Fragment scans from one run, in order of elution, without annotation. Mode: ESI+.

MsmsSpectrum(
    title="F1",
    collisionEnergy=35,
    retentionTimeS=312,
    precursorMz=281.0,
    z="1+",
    peaks=[(131.1, 17), (177.1, 28), (183.0, 12), (195.2, 13), (222.1, 14), (224.2, 11), (225.1, 12), (235.0, 29), (237.1, 49), (239.3, 44), (240.0, 100), (245.0, 25), (251.0, 14), (253.0, 45), (257.8, 23), (260.2, 25), (261.0, 17), (263.1, 62), (265.1, 13), (266.1, 11), (267.1, 12), (269.0, 26)]
)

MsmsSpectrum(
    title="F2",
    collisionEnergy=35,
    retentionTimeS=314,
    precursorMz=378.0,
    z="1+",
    peaks=[(310.0, 100)]
)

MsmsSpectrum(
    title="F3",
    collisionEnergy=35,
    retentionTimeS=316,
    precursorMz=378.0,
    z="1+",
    peaks=[(310.0, 100)]
)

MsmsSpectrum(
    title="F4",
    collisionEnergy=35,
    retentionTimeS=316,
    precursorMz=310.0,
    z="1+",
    peaks=[(177.1, 6), (202.1, 10), (204.0, 19), (208.1, 6), (209.2, 6), (244.1, 32), (245.2, 8), (246.1, 55), (247.1, 9), (267.9, 50), (282.0, 100), (291.2, 6)]
)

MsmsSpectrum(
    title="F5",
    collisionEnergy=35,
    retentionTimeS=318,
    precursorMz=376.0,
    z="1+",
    peaks=[(307.9, 100)]
)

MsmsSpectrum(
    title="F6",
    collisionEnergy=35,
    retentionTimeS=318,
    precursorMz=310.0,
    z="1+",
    peaks=[(177.0, 5), (202.0, 9), (204.0, 20), (208.1, 4), (209.1, 7), (244.0, 28), (245.2, 6), (246.1, 54), (247.2, 9), (267.9, 54), (282.0, 100), (291.1, 8)]
)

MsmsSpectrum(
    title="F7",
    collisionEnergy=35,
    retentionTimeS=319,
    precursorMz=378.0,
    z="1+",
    peaks=[(309.9, 100)]
)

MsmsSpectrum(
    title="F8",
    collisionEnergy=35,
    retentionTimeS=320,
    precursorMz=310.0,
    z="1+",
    peaks=[(177.1, 5), (202.1, 9), (204.0, 19), (208.1, 4), (209.1, 6), (244.1, 28), (245.2, 9), (246.1, 55), (247.1, 8), (267.9, 51), (282.0, 100), (291.2, 7)]
)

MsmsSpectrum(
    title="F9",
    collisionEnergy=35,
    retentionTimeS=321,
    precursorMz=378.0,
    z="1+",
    peaks=[(310.0, 100)]
)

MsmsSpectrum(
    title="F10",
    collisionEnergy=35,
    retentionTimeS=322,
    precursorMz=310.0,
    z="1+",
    peaks=[(177.1, 6), (202.1, 10), (204.0, 18), (208.1, 5), (209.1, 7), (244.1, 28), (245.1, 7), (246.1, 59), (247.1, 8), (268.0, 51), (282.0, 100), (291.1, 6)]
)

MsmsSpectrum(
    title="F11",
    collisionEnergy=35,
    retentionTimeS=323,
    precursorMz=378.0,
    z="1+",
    peaks=[(310.0, 100)]
)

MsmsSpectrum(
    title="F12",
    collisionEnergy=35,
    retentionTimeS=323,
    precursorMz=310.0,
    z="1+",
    peaks=[(175.0, 5), (177.0, 6), (202.1, 10), (204.1, 17), (208.1, 5), (209.1, 6), (244.0, 28), (245.1, 6), (246.1, 58), (247.1, 8), (267.9, 52), (282.0, 100), (291.2, 4)]
)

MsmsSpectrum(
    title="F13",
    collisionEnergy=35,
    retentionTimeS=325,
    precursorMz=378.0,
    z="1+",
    peaks=[(310.0, 100)]
)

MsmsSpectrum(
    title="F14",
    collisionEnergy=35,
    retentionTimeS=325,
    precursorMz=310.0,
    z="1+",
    peaks=[(175.0, 7), (177.0, 6), (202.0, 9), (204.1, 19), (208.0, 5), (209.1, 6), (212.9, 7), (244.0, 32), (245.1, 6), (246.0, 59), (247.1, 7), (267.9, 50), (282.1, 100)]
)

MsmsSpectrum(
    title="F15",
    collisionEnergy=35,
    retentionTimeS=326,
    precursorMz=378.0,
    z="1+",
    peaks=[(310.0, 100)]
)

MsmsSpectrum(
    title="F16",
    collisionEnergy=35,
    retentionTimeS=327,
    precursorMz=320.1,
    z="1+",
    peaks=[(185.1, 4), (201.1, 4), (302.1, 100)]
)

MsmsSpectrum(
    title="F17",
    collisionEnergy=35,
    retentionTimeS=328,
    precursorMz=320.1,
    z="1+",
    peaks=[(201.1, 4), (302.1, 100)]
)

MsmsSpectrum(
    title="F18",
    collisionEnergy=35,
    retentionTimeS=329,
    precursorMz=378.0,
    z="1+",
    peaks=[(310.0, 100)]
)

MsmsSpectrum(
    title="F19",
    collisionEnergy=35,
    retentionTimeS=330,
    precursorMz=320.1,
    peaks=[(185.2, 4), (302.1, 100)]
)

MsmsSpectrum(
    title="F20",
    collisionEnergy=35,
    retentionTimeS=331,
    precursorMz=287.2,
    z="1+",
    peaks=[(151.1, 13), (181.1, 6), (185.1, 26), (212.9, 100), (217.0, 8), (218.1, 6), (218.8, 27), (223.0, 12), (224.9, 4), (226.1, 5), (242.9, 23), (255.2, 17), (260.1, 7), (269.0, 4)]
)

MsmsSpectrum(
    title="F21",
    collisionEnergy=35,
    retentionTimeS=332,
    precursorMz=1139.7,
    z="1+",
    peaks=[(1010.5, 4), (1081.6, 100), (1121.6, 38)]
)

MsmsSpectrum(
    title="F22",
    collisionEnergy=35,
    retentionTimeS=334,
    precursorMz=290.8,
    peaks=[(206.8, 100)]
)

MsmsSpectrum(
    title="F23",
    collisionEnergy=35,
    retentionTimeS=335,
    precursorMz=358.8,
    peaks=[(274.8, 100), (290.8, 16), (340.1, 4)]
)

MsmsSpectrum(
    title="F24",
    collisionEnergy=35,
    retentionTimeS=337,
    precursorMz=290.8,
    peaks=[(206.8, 100)]
)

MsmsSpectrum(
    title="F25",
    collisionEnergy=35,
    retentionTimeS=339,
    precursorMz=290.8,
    peaks=[(206.9, 100)]
)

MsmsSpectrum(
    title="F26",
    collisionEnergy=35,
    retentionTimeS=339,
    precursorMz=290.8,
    peaks=[(206.8, 100)]
)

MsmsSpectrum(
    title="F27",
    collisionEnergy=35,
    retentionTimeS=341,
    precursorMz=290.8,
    peaks=[(206.9, 100)]
)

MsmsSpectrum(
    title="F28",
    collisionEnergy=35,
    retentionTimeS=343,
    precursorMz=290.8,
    peaks=[(206.9, 100)]
)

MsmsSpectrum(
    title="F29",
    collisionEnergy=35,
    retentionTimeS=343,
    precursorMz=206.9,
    peaks=[(122.9, 100)]
)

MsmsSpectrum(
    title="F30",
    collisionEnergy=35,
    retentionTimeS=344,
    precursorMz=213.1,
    peaks=[(195.1, 18), (196.1, 100)]
)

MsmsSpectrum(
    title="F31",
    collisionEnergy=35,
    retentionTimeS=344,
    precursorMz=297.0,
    peaks=[(212.9, 100)]
)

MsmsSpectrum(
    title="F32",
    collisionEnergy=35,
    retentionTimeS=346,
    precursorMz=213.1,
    peaks=[(195.1, 18), (196.1, 100)]
)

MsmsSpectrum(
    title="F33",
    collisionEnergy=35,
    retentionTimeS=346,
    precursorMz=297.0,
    peaks=[(212.9, 100), (238.3, 11), (279.4, 4)]
)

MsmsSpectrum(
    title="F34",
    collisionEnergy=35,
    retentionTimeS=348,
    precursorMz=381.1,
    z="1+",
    peaks=[(312.0, 35), (312.9, 100), (325.2, 4), (344.7, 13)]
)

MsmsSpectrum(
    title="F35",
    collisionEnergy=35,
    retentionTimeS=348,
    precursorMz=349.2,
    peaks=[(175.1, 100), (213.1, 35), (251.0, 24), (310.9, 7)]
)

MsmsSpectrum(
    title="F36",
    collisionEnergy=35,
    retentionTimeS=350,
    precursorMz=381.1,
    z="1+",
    peaks=[(211.0, 4), (247.9, 5), (307.0, 4), (311.9, 36), (313.0, 100), (325.1, 13), (344.9, 10)]
)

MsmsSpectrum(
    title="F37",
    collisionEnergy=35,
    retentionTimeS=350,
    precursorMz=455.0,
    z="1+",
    peaks=[(275.0, 4), (293.1, 15), (299.3, 5), (318.7, 5), (320.6, 48), (322.8, 100), (336.6, 11), (338.8, 9), (378.9, 12), (381.0, 54), (395.1, 7), (396.9, 7), (408.9, 9), (417.1, 13), (418.8, 56), (435.1, 5)]
)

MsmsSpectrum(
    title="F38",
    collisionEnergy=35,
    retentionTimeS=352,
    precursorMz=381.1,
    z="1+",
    peaks=[(248.0, 33), (312.0, 29), (313.0, 100), (325.2, 7), (344.7, 5)]
)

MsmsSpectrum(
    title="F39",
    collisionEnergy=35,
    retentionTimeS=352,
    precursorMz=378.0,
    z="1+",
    peaks=[(309.9, 100)]
)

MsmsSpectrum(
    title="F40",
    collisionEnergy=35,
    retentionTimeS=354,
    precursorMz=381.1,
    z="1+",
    peaks=[(205.2, 6), (248.0, 28), (311.9, 35), (313.0, 100)]
)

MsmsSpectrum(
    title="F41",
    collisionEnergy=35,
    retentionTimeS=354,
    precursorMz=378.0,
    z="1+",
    peaks=[(310.0, 100)]
)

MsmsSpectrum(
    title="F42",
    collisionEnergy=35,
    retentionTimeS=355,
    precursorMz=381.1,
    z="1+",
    peaks=[(205.2, 7), (248.1, 11), (311.9, 34), (313.0, 100), (325.1, 14)]
)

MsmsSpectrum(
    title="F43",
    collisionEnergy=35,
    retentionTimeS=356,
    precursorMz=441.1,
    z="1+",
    peaks=[(163.0, 11), (181.1, 7), (261.0, 11), (279.0, 82), (307.0, 4), (342.9, 100), (381.2, 4)]
)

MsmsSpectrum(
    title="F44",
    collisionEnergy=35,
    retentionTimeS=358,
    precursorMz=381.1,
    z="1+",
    peaks=[(205.1, 9), (219.0, 5), (247.9, 4), (283.1, 5), (312.0, 31), (313.0, 100), (325.3, 15), (363.2, 5)]
)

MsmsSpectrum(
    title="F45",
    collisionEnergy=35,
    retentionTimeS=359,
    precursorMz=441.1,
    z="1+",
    peaks=[(163.1, 9), (181.0, 5), (261.0, 16), (277.0, 5), (279.1, 100), (322.1, 8), (342.9, 83), (365.3, 7), (381.2, 6), (383.1, 4), (405.1, 7), (423.4, 5)]
)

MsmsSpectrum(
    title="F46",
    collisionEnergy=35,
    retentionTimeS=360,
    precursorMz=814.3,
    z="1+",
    peaks=[(288.9, 5), (324.2, 9), (325.0, 75), (342.9, 13), (486.2, 15), (486.9, 100), (504.3, 11), (505.0, 29), (652.0, 36)]
)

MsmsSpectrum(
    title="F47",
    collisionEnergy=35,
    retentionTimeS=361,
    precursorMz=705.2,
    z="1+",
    peaks=[(543.2, 100)]
)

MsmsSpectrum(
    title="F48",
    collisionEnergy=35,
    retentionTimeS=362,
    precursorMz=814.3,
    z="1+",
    peaks=[(270.9, 4), (289.0, 5), (324.9, 83), (342.9, 13), (486.2, 13), (486.9, 100), (504.7, 41), (652.1, 30)]
)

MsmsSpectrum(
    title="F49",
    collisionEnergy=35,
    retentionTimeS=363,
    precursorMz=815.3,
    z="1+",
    peaks=[(324.8, 96), (325.9, 11), (342.8, 22), (486.2, 16), (486.9, 100), (487.9, 13), (504.1, 4), (504.8, 40), (505.8, 7), (652.0, 41), (653.0, 8)]
)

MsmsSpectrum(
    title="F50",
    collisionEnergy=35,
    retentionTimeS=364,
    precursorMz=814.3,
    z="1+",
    peaks=[(288.9, 6), (324.8, 82), (342.9, 14), (486.2, 13), (486.8, 100), (504.1, 5), (504.9, 39), (651.9, 33)]
)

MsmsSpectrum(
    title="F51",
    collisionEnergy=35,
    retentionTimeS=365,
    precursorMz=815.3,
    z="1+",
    peaks=[(289.0, 4), (324.9, 81), (342.9, 16), (486.2, 14), (486.9, 100), (504.3, 8), (504.9, 36), (652.0, 40)]
)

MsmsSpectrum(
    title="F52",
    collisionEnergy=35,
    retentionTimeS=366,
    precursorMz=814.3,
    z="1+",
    peaks=[(288.9, 5), (307.0, 5), (324.9, 90), (342.8, 19), (486.3, 23), (487.0, 100), (504.7, 54), (652.0, 43)]
)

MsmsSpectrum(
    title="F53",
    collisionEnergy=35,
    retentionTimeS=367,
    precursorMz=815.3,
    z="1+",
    peaks=[(288.9, 6), (306.9, 5), (324.9, 80), (326.0, 9), (342.8, 19), (486.8, 100), (487.9, 13), (504.7, 40), (505.8, 7), (652.0, 35), (653.1, 7)]
)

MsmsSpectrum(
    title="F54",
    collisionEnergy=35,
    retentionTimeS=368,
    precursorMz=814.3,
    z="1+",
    peaks=[(289.0, 5), (324.4, 17), (325.1, 85), (342.9, 16), (450.8, 4), (486.3, 23), (487.0, 100), (504.8, 48), (651.9, 42)]
)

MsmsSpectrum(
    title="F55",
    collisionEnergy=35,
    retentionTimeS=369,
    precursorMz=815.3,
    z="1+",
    peaks=[(288.9, 6), (324.3, 10), (324.9, 74), (325.9, 7), (342.8, 18), (486.1, 10), (486.8, 100), (487.9, 9), (504.1, 5), (504.9, 33), (506.1, 4), (652.0, 36), (653.1, 8)]
)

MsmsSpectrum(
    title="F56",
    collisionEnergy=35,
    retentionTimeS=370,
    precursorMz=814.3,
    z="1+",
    peaks=[(288.9, 5), (310.1, 5), (324.3, 7), (325.0, 74), (342.9, 14), (486.1, 9), (486.9, 100), (504.2, 6), (505.0, 38), (651.9, 36)]
)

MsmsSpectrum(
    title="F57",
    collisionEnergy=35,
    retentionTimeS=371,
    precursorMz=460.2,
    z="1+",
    peaks=[(148.0, 100)]
)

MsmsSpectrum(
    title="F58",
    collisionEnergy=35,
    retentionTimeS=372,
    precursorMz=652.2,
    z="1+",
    peaks=[(270.8, 7), (288.9, 15), (306.8, 8), (324.9, 100), (342.2, 15), (343.0, 52), (490.0, 16)]
)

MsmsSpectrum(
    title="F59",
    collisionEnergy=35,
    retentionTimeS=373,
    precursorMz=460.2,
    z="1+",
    peaks=[(148.1, 100), (442.2, 6)]
)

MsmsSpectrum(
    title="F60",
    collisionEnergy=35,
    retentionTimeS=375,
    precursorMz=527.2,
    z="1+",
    peaks=[(365.1, 100)]
)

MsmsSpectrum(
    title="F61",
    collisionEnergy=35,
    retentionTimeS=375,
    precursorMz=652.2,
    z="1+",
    peaks=[(271.1, 8), (288.9, 15), (306.8, 7), (324.2, 12), (325.0, 100), (342.3, 15), (343.0, 48), (489.9, 19)]
)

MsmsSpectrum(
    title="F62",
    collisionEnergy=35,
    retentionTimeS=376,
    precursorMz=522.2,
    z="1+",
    peaks=[(162.8, 6), (296.1, 4), (325.0, 44), (342.4, 66), (343.0, 100), (486.5, 11), (504.3, 35), (505.0, 61)]
)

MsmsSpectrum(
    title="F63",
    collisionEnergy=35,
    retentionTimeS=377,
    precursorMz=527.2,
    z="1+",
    peaks=[(365.2, 100)]
)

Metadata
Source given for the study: Eucalyptus camaldulensis
Mass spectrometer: LTQ-FT (Thermo Fisher Scientific)
This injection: tissue: leaf; organism: Eucalyptus camaldulensis; isolate: KDRI2022_SE32_EC0001
Title: Eucalyptus camaldulensis leaf metabolite analysis
